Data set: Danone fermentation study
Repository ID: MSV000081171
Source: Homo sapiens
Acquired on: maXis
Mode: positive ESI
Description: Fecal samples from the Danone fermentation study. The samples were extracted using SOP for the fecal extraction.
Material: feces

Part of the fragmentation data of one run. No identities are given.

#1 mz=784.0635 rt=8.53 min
117.089 <73>
142.953 <10>
175.132 <26>
215.147 <19>
302.205 <12>
313.193 <13>
337.108 <27>
371.238 <15>
487.288 <13>
699.452 <14>
776.077 <11>
780.511 <10>
781.567 <16>
784.069 <100>

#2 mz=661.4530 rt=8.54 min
87.044 <4>
99.079 <5>
101.098 <4>
177.120 <4>
233.175 <4>
309.279 <4>
336.980 <5>
366.729 <4>
383.265 <4>
465.359 <3>
658.968 <11>
659.012 <3>
659.477 <6>
661.449 <100>

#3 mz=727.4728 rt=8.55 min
87.044 <29>
99.082 <9>
108.086 <12>
115.075 <13>
117.091 <17>
175.134 <10>
203.127 <6>
215.145 <11>
233.172 <9>
258.167 <7>
724.996 <26>
725.494 <27>
725.832 <8>
727.473 <100>

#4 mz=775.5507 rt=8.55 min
81.031 <31>
101.094 <22>
117.090 <100>
175.132 <46>
186.126 <15>
215.147 <31>
233.172 <29>
244.168 <19>
271.214 <16>
273.188 <38>
291.221 <30>
302.202 <16>
447.294 <15>
621.418 <15>

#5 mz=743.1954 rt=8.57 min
87.044 <100>
99.083 <69>
215.148 <65>
313.200 <40>
331.228 <48>
389.247 <44>
447.294 <87>
505.325 <42>
525.352 <65>
554.868 <38>
583.905 <53>
738.189 <42>
741.484 <65>
743.193 <88>

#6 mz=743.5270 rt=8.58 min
117.090 <59>
157.104 <40>
186.124 <42>
363.911 <45>
447.296 <49>
467.311 <57>
496.327 <56>
505.333 <73>
563.372 <53>
679.464 <50>
737.505 <62>
741.492 <72>
741.996 <41>
743.535 <100>

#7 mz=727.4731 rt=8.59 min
87.044 <18>
99.082 <5>
101.096 <4>
108.086 <6>
117.090 <10>
137.108 <4>
157.121 <3>
166.130 <4>
175.133 <9>
200.120 <4>
233.173 <7>
724.999 <29>
725.496 <26>
727.474 <100>

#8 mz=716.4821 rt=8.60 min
81.031 <18>
87.044 <100>
88.048 <9>
117.090 <17>
145.085 <10>
200.124 <32>
203.127 <47>
229.139 <20>
258.161 <12>
261.180 <15>
319.220 <15>
417.237 <10>
679.465 <11>
714.463 <8>

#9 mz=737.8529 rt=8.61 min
117.091 <64>
157.125 <43>
175.132 <100>
325.218 <42>
389.258 <47>
409.272 <57>
438.290 <73>
467.319 <58>
496.329 <74>
496.828 <44>
554.373 <42>
621.413 <51>
679.462 <55>
735.473 <90>

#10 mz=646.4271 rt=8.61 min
87.041 <6>
99.079 <6>
101.097 <5>
206.132 <6>
235.161 <5>
308.291 <8>
322.309 <5>
335.342 <7>
337.105 <100>
642.623 <8>
643.629 <11>
643.950 <15>
644.444 <17>
646.430 <89>

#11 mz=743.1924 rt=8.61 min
99.080 <62>
117.089 <70>
175.130 <61>
233.175 <82>
305.878 <47>
438.287 <49>
447.290 <79>
467.313 <41>
505.340 <42>
554.370 <63>
563.372 <43>
680.469 <41>
737.502 <100>
743.192 <78>

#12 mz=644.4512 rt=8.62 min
99.080 <33>
157.122 <61>
222.172 <16>
273.206 <16>
283.268 <16>
308.297 <36>
335.342 <59>
336.337 <17>
337.110 <35>
342.214 <16>
640.917 <36>
641.423 <31>
642.638 <100>
644.446 <37>

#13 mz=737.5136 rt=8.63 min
99.080 <63>
117.090 <68>
175.133 <48>
186.125 <56>
305.876 <50>
331.220 <45>
380.252 <53>
389.249 <78>
409.268 <45>
447.290 <72>
496.333 <100>
563.376 <67>
735.456 <78>
737.514 <52>

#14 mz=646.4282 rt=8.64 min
81.030 <6>
99.078 <6>
117.089 <5>
206.142 <6>
235.153 <7>
308.294 <6>
335.349 <7>
336.341 <7>
337.103 <74>
642.621 <6>
643.637 <15>
643.956 <11>
644.453 <6>
646.425 <100>

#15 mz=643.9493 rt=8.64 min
99.081 <33>
157.119 <39>
177.116 <18>
206.145 <33>
308.291 <26>
335.343 <62>
336.344 <39>
337.105 <34>
487.326 <19>
640.416 <53>
640.911 <100>
641.438 <49>
641.921 <34>
642.112 <20>

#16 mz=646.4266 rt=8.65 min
81.032 <6>
157.121 <6>
206.139 <9>
264.185 <6>
308.297 <9>
335.338 <12>
337.106 <71>
338.108 <9>
623.432 <7>
642.643 <11>
643.636 <12>
643.956 <17>
644.449 <18>
646.428 <100>

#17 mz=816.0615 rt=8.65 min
157.122 <12>
337.106 <22>
371.242 <8>
409.269 <8>
418.292 <12>
447.294 <8>
525.853 <10>
583.387 <10>
737.509 <10>
797.553 <9>
813.082 <18>
813.604 <8>
814.542 <21>
816.068 <100>

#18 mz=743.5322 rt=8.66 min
87.045 <57>
117.091 <94>
175.136 <64>
186.121 <47>
287.193 <45>
389.259 <42>
409.769 <36>
505.335 <84>
554.372 <81>
563.375 <54>
679.466 <43>
737.505 <100>
741.499 <38>
743.533 <89>

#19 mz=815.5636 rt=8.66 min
81.030 <7>
101.097 <10>
117.090 <11>
157.120 <13>
175.134 <18>
233.173 <7>
267.173 <6>
273.190 <6>
337.109 <8>
389.252 <7>
505.326 <8>
813.081 <23>
813.585 <17>
815.563 <100>

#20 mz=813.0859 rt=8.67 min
99.080 <27>
117.093 <35>
175.133 <45>
264.269 <18>
267.178 <19>
302.207 <17>
331.231 <18>
389.248 <19>
467.308 <21>
467.803 <29>
612.427 <19>
621.418 <18>
729.494 <18>
813.088 <100>

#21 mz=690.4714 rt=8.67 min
117.094 <8>
146.110 <5>
157.122 <5>
184.878 <5>
186.126 <10>
235.179 <7>
286.813 <6>
358.924 <5>
488.287 <6>
686.786 <7>
687.146 <5>
687.478 <7>
687.997 <11>
690.470 <100>

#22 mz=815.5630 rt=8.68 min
87.044 <4>
117.093 <10>
175.134 <7>
233.176 <4>
244.165 <4>
273.191 <5>
337.103 <6>
371.252 <4>
447.291 <3>
505.331 <3>
812.574 <3>
813.084 <31>
813.587 <20>
815.562 <100>

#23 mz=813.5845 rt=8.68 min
87.044 <28>
117.090 <100>
175.131 <65>
233.176 <25>
273.178 <24>
291.217 <26>
325.217 <27>
331.217 <24>
337.102 <42>
409.269 <30>
447.292 <24>
467.313 <30>
564.386 <25>
813.583 <97>

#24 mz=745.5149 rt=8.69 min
87.043 <18>
117.089 <11>
186.124 <10>
233.174 <11>
273.190 <9>
305.869 <9>
325.219 <8>
363.911 <10>
496.326 <10>
737.499 <12>
743.193 <21>
743.535 <24>
743.862 <22>
745.515 <100>

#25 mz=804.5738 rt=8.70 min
99.073 <12>
108.085 <12>
117.092 <100>
157.121 <12>
175.134 <98>
215.148 <26>
233.177 <28>
244.169 <47>
273.187 <20>
291.212 <20>
313.205 <17>
389.259 <19>
744.849 <25>
801.557 <16>

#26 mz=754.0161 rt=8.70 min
81.029 <14>
87.043 <69>
117.087 <9>
145.089 <15>
157.122 <10>
175.132 <11>
203.130 <10>
305.203 <10>
337.104 <41>
733.495 <23>
737.489 <10>
750.558 <11>
751.528 <30>
754.019 <100>

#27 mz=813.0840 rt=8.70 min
99.083 <19>
117.090 <61>
175.133 <23>
233.175 <19>
291.219 <20>
302.214 <15>
337.109 <20>
371.241 <14>
447.287 <17>
545.376 <14>
737.502 <15>
804.577 <17>
811.108 <17>
813.083 <100>

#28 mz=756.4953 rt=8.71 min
87.044 <13>
88.048 <2>
117.090 <3>
200.125 <3>
229.149 <3>
258.163 <2>
337.106 <7>
704.467 <4>
733.495 <4>
733.999 <3>
754.020 <39>
754.176 <3>
754.520 <31>
756.495 <100>

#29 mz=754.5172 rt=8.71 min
81.031 <20>
87.044 <61>
99.079 <7>
175.133 <10>
287.192 <10>
325.217 <7>
337.107 <19>
733.499 <16>
733.989 <16>
734.487 <8>
751.527 <12>
752.032 <12>
752.541 <11>
754.517 <100>

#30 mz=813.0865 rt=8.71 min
99.080 <23>
117.091 <37>
157.126 <12>
233.176 <20>
337.102 <15>
360.248 <11>
365.137 <11>
438.288 <16>
467.310 <15>
612.913 <14>
621.419 <10>
679.464 <14>
737.495 <12>
813.082 <100>

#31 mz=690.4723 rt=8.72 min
87.042 <5>
99.077 <5>
175.134 <5>
229.143 <6>
233.175 <6>
235.159 <13>
264.180 <11>
293.207 <3>
295.190 <4>
341.189 <3>
563.385 <3>
688.003 <12>
688.504 <14>
690.474 <100>

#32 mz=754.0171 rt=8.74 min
87.044 <49>
99.080 <7>
117.092 <6>
203.135 <8>
229.141 <8>
258.165 <11>
337.106 <13>
733.493 <14>
733.990 <14>
734.498 <6>
750.549 <6>
751.535 <15>
752.052 <11>
754.020 <100>

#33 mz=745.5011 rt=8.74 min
87.044 <100>
99.080 <26>
101.094 <23>
200.121 <36>
203.130 <25>
261.174 <23>
267.179 <22>
438.294 <29>
447.290 <25>
496.331 <33>
737.507 <27>
743.191 <39>
743.536 <70>
743.865 <65>

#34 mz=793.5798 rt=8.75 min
99.078 <13>
101.097 <13>
108.091 <16>
115.076 <17>
117.090 <100>
170.191 <12>
175.132 <84>
204.151 <23>
233.176 <44>
291.216 <27>
337.105 <13>
409.312 <14>
790.561 <12>
793.576 <16>

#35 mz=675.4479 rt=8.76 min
81.031 <7>
87.044 <7>
99.078 <13>
117.092 <5>
175.135 <6>
235.155 <6>
287.187 <6>
337.103 <65>
338.111 <7>
365.136 <100>
366.136 <16>
672.961 <11>
673.483 <19>
675.450 <56>

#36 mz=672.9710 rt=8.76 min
87.044 <44>
157.126 <31>
235.159 <24>
365.134 <28>
651.621 <21>
669.395 <25>
669.440 <37>
669.636 <37>
669.928 <62>
670.391 <23>
670.452 <61>
670.622 <25>
670.960 <28>
672.968 <100>

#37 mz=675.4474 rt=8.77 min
81.031 <6>
87.044 <4>
99.078 <4>
117.090 <4>
157.123 <12>
206.140 <10>
293.196 <4>
337.104 <39>
338.108 <5>
365.136 <100>
366.141 <7>
672.969 <12>
673.471 <16>
675.448 <58>

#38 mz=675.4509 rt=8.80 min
87.040 <4>
99.079 <10>
157.124 <12>
215.161 <4>
235.160 <5>
337.105 <55>
338.111 <6>
365.135 <92>
366.159 <8>
631.414 <5>
652.452 <4>
672.971 <29>
673.473 <25>
675.449 <100>

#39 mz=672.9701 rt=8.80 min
99.080 <33>
157.120 <47>
171.194 <23>
206.137 <30>
261.144 <26>
337.102 <31>
669.433 <63>
669.625 <29>
669.940 <65>
670.457 <30>
670.956 <30>
670.998 <27>
671.420 <23>
672.976 <100>

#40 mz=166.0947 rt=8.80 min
83.060 <4>
119.083 <3>
124.086 <65>
125.091 <7>
130.060 <4>
150.097 <5>
166.097 <100>

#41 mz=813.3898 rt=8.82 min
99.081 <17>
115.074 <8>
117.091 <22>
175.130 <11>
244.173 <8>
337.104 <100>
338.109 <12>
339.120 <6>
375.948 <7>
525.350 <7>
554.881 <8>
583.386 <6>
583.890 <8>
777.541 <9>

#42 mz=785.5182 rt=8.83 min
81.032 <9>
87.044 <19>
200.120 <9>
229.142 <9>
233.171 <5>
258.160 <5>
261.165 <4>
365.146 <4>
417.253 <4>
762.509 <6>
763.555 <5>
783.041 <40>
783.541 <40>
785.514 <100>

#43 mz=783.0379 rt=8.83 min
81.028 <38>
87.045 <85>
90.951 <21>
198.086 <24>
224.171 <20>
255.154 <24>
353.256 <34>
687.584 <24>
763.017 <76>
763.516 <33>
779.515 <47>
780.546 <51>
781.060 <28>
783.031 <100>

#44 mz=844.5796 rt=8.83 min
173.835 <6>
265.250 <6>
337.106 <17>
365.133 <31>
366.136 <17>
666.638 <6>
684.656 <18>
685.663 <12>
841.230 <12>
841.581 <13>
841.900 <8>
842.104 <16>
842.593 <20>
844.586 <100>

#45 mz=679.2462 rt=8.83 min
125.125 <2>
243.100 <4>
337.104 <71>
338.106 <6>
365.135 <100>
366.138 <25>
367.145 <3>
631.399 <3>
675.444 <6>
675.944 <20>
676.454 <4>
676.964 <4>
677.409 <17>
677.504 <4>

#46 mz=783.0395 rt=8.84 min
81.034 <23>
87.043 <100>
101.095 <11>
203.128 <17>
261.167 <22>
365.148 <13>
733.084 <11>
733.995 <17>
762.519 <28>
763.002 <15>
764.004 <14>
780.557 <33>
781.060 <52>
783.041 <83>

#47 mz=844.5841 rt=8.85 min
117.088 <7>
337.107 <6>
365.139 <9>
666.639 <6>
684.652 <5>
840.908 <7>
841.242 <9>
841.570 <16>
841.895 <6>
842.105 <23>
842.221 <7>
842.261 <5>
842.605 <11>
844.583 <100>

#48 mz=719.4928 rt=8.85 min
79.063 <6>
87.044 <16>
115.077 <7>
117.088 <7>
137.109 <16>
157.123 <7>
166.131 <12>
197.114 <8>
206.144 <11>
233.177 <12>
365.135 <8>
406.323 <7>
717.004 <7>
719.501 <100>

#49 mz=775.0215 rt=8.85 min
81.030 <15>
87.044 <100>
101.074 <9>
117.089 <12>
145.091 <11>
175.129 <22>
203.127 <18>
229.141 <25>
258.163 <18>
319.201 <15>
371.255 <10>
425.293 <9>
474.311 <10>
771.516 <19>

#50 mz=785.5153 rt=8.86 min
81.031 <4>
87.045 <18>
117.090 <3>
200.123 <5>
203.126 <3>
229.147 <6>
337.106 <3>
365.140 <3>
762.506 <8>
763.013 <6>
781.562 <3>
783.037 <37>
783.539 <32>
785.517 <100>

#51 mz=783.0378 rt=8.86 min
87.044 <90>
200.122 <10>
261.167 <8>
337.088 <7>
341.188 <7>
371.239 <8>
423.792 <9>
710.478 <8>
762.515 <28>
763.020 <16>
763.521 <9>
780.566 <28>
781.060 <26>
783.036 <100>

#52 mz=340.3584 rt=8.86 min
80.948 <4>
105.034 <4>
121.100 <3>
136.118 <4>
163.077 <13>
266.830 <3>
281.182 <3>
284.257 <5>
302.050 <4>
337.104 <13>
338.109 <56>
338.272 <5>
338.345 <10>
340.355 <100>

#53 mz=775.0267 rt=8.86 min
81.031 <39>
87.044 <100>
117.090 <10>
145.088 <11>
175.135 <14>
186.127 <13>
200.122 <39>
203.129 <16>
204.130 <10>
229.141 <25>
258.165 <19>
287.184 <10>
337.104 <15>
771.511 <10>

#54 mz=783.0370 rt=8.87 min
87.043 <54>
157.126 <6>
200.122 <8>
203.124 <14>
229.145 <14>
337.102 <10>
365.144 <6>
733.491 <8>
762.510 <22>
763.011 <9>
763.522 <8>
780.569 <14>
781.051 <18>
783.036 <100>

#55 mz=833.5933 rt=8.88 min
87.045 <32>
99.078 <20>
115.078 <22>
117.090 <100>
175.131 <94>
215.145 <47>
233.174 <46>
244.167 <76>
273.186 <22>
274.187 <20>
302.202 <24>
302.709 <20>
313.198 <19>
337.111 <20>

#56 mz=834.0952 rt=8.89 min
99.077 <16>
115.075 <26>
117.089 <83>
175.133 <100>
186.122 <18>
215.147 <29>
233.174 <36>
234.182 <23>
244.168 <49>
273.187 <21>
291.216 <14>
337.096 <25>
554.868 <15>
831.588 <16>

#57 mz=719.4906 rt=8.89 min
81.031 <7>
87.048 <5>
99.080 <7>
117.091 <16>
137.103 <7>
157.122 <9>
175.132 <12>
206.142 <6>
233.178 <8>
667.478 <5>
717.014 <14>
717.520 <10>
717.556 <7>
719.494 <100>

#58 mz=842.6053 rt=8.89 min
117.090 <47>
215.147 <15>
273.186 <16>
291.218 <16>
337.105 <30>
365.135 <26>
563.376 <15>
795.472 <15>
833.615 <15>
834.082 <16>
839.615 <32>
840.135 <23>
840.920 <28>
842.607 <100>

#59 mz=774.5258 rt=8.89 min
87.043 <100>
101.093 <12>
115.071 <7>
117.088 <15>
175.131 <12>
200.119 <16>
203.124 <11>
229.144 <13>
233.178 <12>
258.163 <8>
316.208 <6>
337.101 <12>
429.290 <7>
445.271 <6>

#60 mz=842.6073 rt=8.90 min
81.031 <11>
117.090 <29>
159.135 <12>
175.130 <15>
186.121 <10>
273.185 <13>
291.210 <11>
331.229 <17>
337.110 <19>
839.586 <10>
839.923 <13>
840.913 <10>
841.090 <25>
842.606 <100>

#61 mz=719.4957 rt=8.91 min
87.046 <3>
101.096 <5>
117.089 <9>
157.119 <3>
175.130 <5>
235.160 <4>
293.202 <4>
302.715 <3>
448.311 <3>
549.607 <3>
632.411 <3>
717.015 <11>
717.518 <8>
719.492 <100>

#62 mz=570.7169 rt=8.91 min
117.091 <11>
174.165 <7>
175.130 <9>
247.846 <9>
282.279 <26>
300.305 <8>
311.318 <18>
312.320 <8>
337.102 <8>
365.127 <13>
567.352 <7>
567.584 <11>
568.565 <9>
570.714 <100>

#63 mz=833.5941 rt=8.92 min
81.030 <12>
87.045 <10>
115.074 <14>
117.092 <92>
175.134 <100>
186.124 <30>
215.147 <23>
233.174 <51>
244.166 <34>
273.186 <33>
291.226 <20>
407.301 <10>
447.283 <12>
545.364 <14>

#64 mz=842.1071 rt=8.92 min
117.092 <31>
175.130 <24>
186.125 <14>
233.173 <28>
291.213 <15>
331.215 <11>
337.103 <24>
365.138 <13>
390.257 <12>
757.506 <16>
777.535 <11>
838.614 <12>
839.929 <23>
842.104 <100>

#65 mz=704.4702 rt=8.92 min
99.082 <6>
157.125 <6>
175.131 <4>
184.072 <9>
206.139 <5>
215.166 <4>
235.160 <6>
309.204 <5>
365.136 <71>
366.144 <18>
416.315 <4>
701.994 <27>
702.497 <13>
704.474 <100>

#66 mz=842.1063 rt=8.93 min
87.041 <11>
117.092 <25>
175.132 <41>
186.123 <11>
233.172 <12>
331.207 <14>
337.108 <27>
366.152 <16>
505.341 <12>
603.459 <10>
738.502 <13>
757.517 <10>
839.921 <14>
842.098 <100>

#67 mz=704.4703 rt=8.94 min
81.031 <8>
115.072 <6>
157.123 <16>
184.070 <8>
206.137 <6>
234.181 <5>
341.296 <6>
365.135 <77>
366.137 <17>
417.332 <5>
681.469 <10>
701.992 <27>
702.501 <14>
704.469 <100>

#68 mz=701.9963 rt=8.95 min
101.098 <9>
157.119 <9>
184.072 <9>
206.140 <10>
215.164 <11>
337.105 <14>
365.142 <32>
416.321 <20>
698.457 <41>
698.956 <24>
699.465 <21>
699.974 <14>
700.487 <10>
701.994 <100>

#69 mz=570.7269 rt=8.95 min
282.277 <40>
283.283 <44>
284.281 <25>
300.301 <10>
301.315 <17>
310.298 <21>
310.333 <14>
311.315 <81>
312.318 <76>
327.337 <16>
328.340 <14>
567.576 <59>
568.604 <11>
570.723 <100>

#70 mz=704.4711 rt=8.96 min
81.031 <7>
87.043 <6>
99.082 <5>
157.119 <6>
184.074 <11>
233.173 <5>
337.098 <5>
365.134 <100>
366.141 <15>
417.339 <9>
700.980 <6>
702.004 <21>
702.497 <22>
704.469 <90>

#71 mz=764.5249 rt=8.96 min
81.029 <8>
87.045 <28>
117.091 <23>
264.174 <9>
337.100 <11>
371.238 <10>
447.296 <9>
466.302 <11>
737.500 <8>
761.861 <14>
762.175 <13>
762.535 <14>
762.889 <12>
764.528 <100>

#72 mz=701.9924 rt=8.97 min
157.119 <29>
184.074 <20>
337.104 <27>
365.141 <100>
416.317 <44>
660.419 <20>
681.477 <64>
698.440 <29>
698.953 <75>
699.402 <19>
699.453 <73>
699.500 <42>
699.981 <44>
701.986 <72>

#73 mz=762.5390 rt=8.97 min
81.031 <58>
87.044 <100>
117.089 <72>
175.136 <52>
199.038 <34>
389.246 <45>
409.267 <51>
438.298 <43>
445.232 <43>
727.201 <37>
757.525 <43>
758.507 <38>
759.539 <38>
760.526 <38>

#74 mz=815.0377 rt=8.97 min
87.045 <14>
101.095 <9>
117.089 <14>
203.130 <10>
215.144 <10>
233.179 <10>
258.168 <11>
286.853 <9>
337.109 <9>
338.110 <9>
812.056 <38>
812.557 <40>
813.061 <27>
815.041 <100>

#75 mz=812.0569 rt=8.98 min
81.032 <35>
87.043 <60>
115.074 <34>
117.090 <76>
175.132 <43>
200.118 <26>
215.151 <29>
337.101 <100>
365.146 <28>
679.465 <27>
762.511 <30>
791.522 <31>
808.551 <28>
812.060 <60>

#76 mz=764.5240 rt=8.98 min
87.043 <20>
99.079 <9>
101.073 <9>
117.089 <13>
137.109 <8>
175.135 <7>
215.138 <12>
337.102 <9>
409.270 <8>
761.851 <12>
762.211 <10>
762.530 <11>
762.867 <11>
764.528 <100>

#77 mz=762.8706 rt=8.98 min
87.043 <86>
101.096 <75>
108.085 <70>
203.131 <100>
325.223 <73>
409.268 <75>
447.293 <76>
467.308 <67>
505.338 <58>
612.413 <68>
691.541 <59>
756.204 <59>
760.864 <64>
762.875 <80>

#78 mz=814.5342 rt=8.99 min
81.032 <5>
87.044 <25>
99.079 <4>
101.094 <4>
117.093 <10>
229.142 <4>
273.185 <4>
337.106 <9>
409.770 <4>
554.885 <4>
791.524 <9>
812.054 <31>
812.562 <38>
814.536 <100>

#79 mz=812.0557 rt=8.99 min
87.044 <60>
115.075 <16>
117.091 <27>
157.124 <12>
186.120 <19>
203.128 <20>
287.697 <12>
447.292 <24>
588.558 <17>
621.416 <11>
791.529 <14>
792.029 <29>
809.575 <11>
812.055 <100>

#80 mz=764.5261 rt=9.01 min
87.044 <21>
101.070 <9>
117.089 <12>
175.127 <7>
186.125 <7>
305.869 <7>
467.315 <8>
505.332 <6>
583.421 <7>
705.448 <7>
761.861 <19>
762.537 <21>
762.879 <14>
764.527 <100>

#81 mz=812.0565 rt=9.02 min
87.044 <63>
175.131 <12>
203.130 <10>
229.144 <10>
286.853 <10>
337.108 <11>
389.256 <13>
763.012 <17>
791.531 <28>
792.041 <17>
792.522 <13>
793.035 <12>
810.082 <21>
812.059 <100>

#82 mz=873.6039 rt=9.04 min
81.032 <6>
101.096 <3>
175.133 <10>
311.719 <4>
337.103 <4>
344.896 <3>
448.298 <4>
534.261 <4>
554.373 <6>
850.076 <4>
870.525 <4>
871.116 <7>
871.629 <10>
873.605 <100>

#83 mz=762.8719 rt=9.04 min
87.043 <57>
99.081 <88>
117.090 <76>
175.134 <51>
203.123 <50>
313.202 <49>
438.285 <100>
438.785 <65>
496.343 <48>
583.396 <60>
679.462 <69>
737.500 <76>
757.539 <47>
762.873 <76>

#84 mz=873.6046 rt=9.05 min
87.043 <5>
99.082 <5>
117.091 <13>
363.918 <5>
447.799 <4>
583.916 <4>
593.268 <6>
786.537 <4>
822.562 <5>
870.595 <5>
871.013 <4>
871.124 <20>
871.629 <21>
873.604 <100>

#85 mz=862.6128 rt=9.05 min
99.079 <25>
101.096 <15>
117.090 <82>
175.131 <100>
186.119 <17>
215.144 <25>
233.177 <15>
234.180 <17>
273.185 <18>
302.212 <31>
313.202 <15>
337.108 <14>
389.245 <15>
447.301 <15>

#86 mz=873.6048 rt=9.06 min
115.076 <3>
117.092 <7>
157.125 <3>
175.129 <5>
186.128 <4>
215.147 <5>
305.871 <3>
337.109 <4>
366.139 <3>
822.235 <3>
870.114 <3>
871.127 <23>
871.625 <23>
873.604 <100>

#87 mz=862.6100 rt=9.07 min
81.029 <11>
115.074 <11>
117.092 <100>
175.132 <43>
176.136 <14>
186.124 <43>
215.151 <26>
233.173 <20>
244.171 <24>
273.185 <20>
331.222 <12>
337.105 <19>
365.139 <12>
795.524 <11>

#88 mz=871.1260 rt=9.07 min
87.041 <19>
115.078 <23>
117.090 <44>
118.095 <20>
175.134 <46>
337.104 <48>
365.134 <20>
447.301 <25>
563.380 <24>
612.409 <26>
862.618 <22>
863.106 <20>
869.128 <21>
871.123 <100>

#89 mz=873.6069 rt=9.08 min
81.030 <3>
99.082 <3>
117.089 <2>
175.132 <5>
244.168 <2>
389.265 <3>
583.389 <2>
777.525 <2>
795.527 <2>
870.117 <2>
870.620 <4>
871.129 <16>
871.625 <28>
873.603 <100>

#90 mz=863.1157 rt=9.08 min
81.031 <23>
99.081 <17>
115.075 <21>
117.090 <100>
118.093 <17>
175.131 <53>
186.123 <17>
215.145 <23>
233.178 <31>
244.167 <24>
258.165 <11>
273.186 <28>
337.105 <11>
365.139 <13>

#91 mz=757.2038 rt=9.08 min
99.081 <55>
101.096 <73>
117.091 <100>
157.121 <59>
175.134 <64>
186.126 <61>
273.190 <62>
286.863 <60>
305.873 <77>
438.287 <86>
467.298 <62>
525.349 <97>
554.376 <56>
583.404 <82>
